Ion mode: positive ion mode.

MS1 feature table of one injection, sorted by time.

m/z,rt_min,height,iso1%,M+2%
576.619,18.01,1.4e1,-,-
234.943,18.02,8.2e1,-,-
144.981,18.02,2.5e1,-,-
490.698,18.02,1.5e1,-,-
410.753,18.03,2.4e1,-,-
185.961,18.04,3.3e1,-,-
185.956,18.05,3.1e1,-,-
131.972,18.05,2.5e1,-,-
223.907,18.05,2.1e1,-,-
114.971,18.05,7.6e1,-,-
414.721,18.05,4.6e1,-,-
165.445,18.05,4.1e1,-,-
406.754,18.06,1.7e1,-,-
112.021,18.07,2.3e1,-,-
285.879,18.08,1.4e1,-,-
139.969,18.09,8.0e1,-,-
363.771,18.09,3.8e1,-,-
275.878,18.09,2.8e1,-,-
311.839,18.09,1.5e1,-,-
310.835,18.10,4.1e1,-,-
259.880,18.10,3.6e1,-,-
183.990,18.10,1.8e1,-,-
102.020,18.10,1.8e1,-,-
264.859,18.10,1.4e1,-,-
334.856,18.11,4.7e1,-,-
276.885,18.11,2.2e1,-,-
140.956,18.12,2.1e1,-,-
100.515,18.12,1.9e1,-,-
114.970,18.13,6.6e1,-,-
398.726,18.13,1.3e1,-,-
159.968,18.14,5.9e1,-,-
386.807,18.14,1.4e1,-,-
145.958,18.14,1.4e1,-,-
115.969,18.15,4.4e1,-,-
263.856,18.15,4.1e1,-,-
143.964,18.15,3.6e1,-,-
256.877,18.16,2.6e1,-,-
100.511,18.16,1.6e1,-,-
338.827,18.16,3.1e1,-,-
117.934,18.16,2.2e1,-,-
